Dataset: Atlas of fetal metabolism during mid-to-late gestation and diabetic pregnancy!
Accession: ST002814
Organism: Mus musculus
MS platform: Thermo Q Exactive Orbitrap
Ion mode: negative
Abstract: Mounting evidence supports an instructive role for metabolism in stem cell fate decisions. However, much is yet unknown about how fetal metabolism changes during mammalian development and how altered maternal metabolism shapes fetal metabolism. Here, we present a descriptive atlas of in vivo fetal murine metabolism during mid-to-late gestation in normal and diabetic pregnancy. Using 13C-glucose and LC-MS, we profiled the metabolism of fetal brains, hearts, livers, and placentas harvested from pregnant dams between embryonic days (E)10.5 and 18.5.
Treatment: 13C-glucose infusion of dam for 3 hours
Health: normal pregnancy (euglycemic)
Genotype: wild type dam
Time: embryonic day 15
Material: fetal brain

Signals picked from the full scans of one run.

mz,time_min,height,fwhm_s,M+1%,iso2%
374.0846,8.04,2.6e4,21,-,-
90.0456,8.04,2.2e4,15,-,-
178.0529,8.09,2.4e5,21,21,-
357.1056,8.09,2.3e5,18,-,-
166.0280,8.09,2.1e5,21,-,-
131.9881,8.09,9.6e4,25,-,-
142.0494,8.09,7.2e4,34,-,-
357.1537,8.09,6.8e4,15,-,-
244.0202,8.09,5.6e4,33,-,-
382.0990,8.09,5.4e4,18,-,-
664.1880,8.09,3.9e4,12,-,-
133.0258,8.09,3.7e4,18,-,-
143.0699,8.09,2.8e4,62,-,-
86.0233,8.09,2.5e4,15,-,-
174.0232,8.14,1.8e5,27,-,-
397.1285,8.14,1.0e5,24,-,-
283.0972,8.14,7.1e4,24,-,-
371.0696,8.14,6.6e4,12,-,-
296.0814,8.14,3.4e4,21,-,-
94.9913,8.14,3.3e4,28,-,-
173.9814,8.19,2.4e5,31,-,-
196.0212,8.19,1.1e5,21,-,-
131.0335,8.19,1.0e5,31,-,-
182.9713,8.19,9.4e4,236,-,-
154.0109,8.19,7.0e4,21,-,-
132.0339,8.19,6.9e4,12,-,-
329.0591,8.19,6.5e4,12,-,-
132.0132,8.19,6.3e4,18,-,-
236.0765,8.19,6.2e4,28,-,-
159.0284,8.19,5.5e4,18,-,-
116.0451,8.19,5.0e4,15,-,-
243.0978,8.19,4.0e4,24,-,-
126.0294,8.19,2.1e4,50,-,-
306.1344,8.19,2.0e4,12,-,-
354.0713,8.24,1.3e5,18,-,-
307.0533,8.24,9.9e4,15,-,-
306.0505,8.24,9.8e4,15,-,-
662.1463,8.24,6.1e4,12,-,-
341.1079,8.24,5.6e4,64,-,-
318.0585,8.24,4.8e4,18,-,-
670.1646,8.24,4.6e4,12,-,-
620.1352,8.24,4.3e4,12,-,-
357.0815,8.24,3.9e4,15,-,-
368.0353,8.24,3.7e4,12,-,-
304.0602,8.24,3.6e4,21,-,-
346.1008,8.24,3.1e4,12,-,-
326.0247,8.24,3.0e4,15,-,-
218.0297,8.24,3.0e4,15,-,-
391.0313,8.24,2.6e4,12,-,-
319.0617,8.24,2.4e4,12,-,-
171.1015,8.24,2.4e4,43,-,-
129.0337,8.24,2.0e4,37,-,-
162.0394,8.29,1.2e5,31,-,-
478.0887,8.29,1.2e5,18,25,-
192.9870,8.29,1.2e5,18,-,-
305.0466,8.29,1.1e5,15,-,-
549.0987,8.29,1.0e5,18,-,-
659.1118,8.29,9.1e4,12,-,-
558.0623,8.29,7.9e4,18,-,-
206.0117,8.29,6.8e4,15,-,-
162.0217,8.29,6.6e4,18,-,-
191.0090,8.29,5.0e4,12,-,-
191.0470,8.29,4.4e4,28,-,-
268.0850,8.29,3.7e4,15,-,-
176.0194,8.29,3.1e4,12,-,-
498.1019,8.29,3.0e4,15,-,-
144.0287,8.29,2.5e4,18,-,-
88.0025,8.29,1.8e4,49,-,-
229.0108,8.34,1.6e5,18,-,-
409.0418,8.34,1.0e5,18,-,-
248.9829,8.34,9.2e4,18,-,-
274.1038,8.34,8.9e4,18,-,-
203.0662,8.34,8.5e4,21,-,-
193.0223,8.34,7.2e4,28,-,-
170.9819,8.34,5.5e4,18,-,-
260.0225,8.34,5.0e4,25,-,-
194.0114,8.34,4.6e4,18,-,-
337.0405,8.34,4.2e4,22,-,-
195.9972,8.34,3.5e4,12,-,-
150.9931,8.34,3.0e4,12,-,-
445.0506,8.34,2.8e4,12,-,-
251.9928,8.34,2.7e4,12,-,-
247.0480,8.34,2.5e4,15,-,-
182.9788,8.34,2.4e4,37,-,-
131.0221,8.34,2.2e4,15,-,-
290.0333,8.34,2.1e4,15,-,-
80.9732,8.34,1.9e4,15,-,-
495.0408,8.39,2.5e5,15,26,-
229.0820,8.39,1.2e5,22,-,-
427.0524,8.39,8.3e4,18,-,-
498.0746,8.39,6.0e4,15,-,-
498.0508,8.39,5.9e4,12,-,-
224.0223,8.39,5.6e4,21,-,-
190.9908,8.39,5.2e4,24,-,-
191.0098,8.39,4.9e4,15,-,-
294.9924,8.39,3.3e4,37,-,-
355.0509,8.39,3.3e4,22,-,-
789.1376,8.39,3.2e4,12,-,-
382.9944,8.39,2.9e4,15,-,-
372.9698,8.39,2.7e4,12,-,-
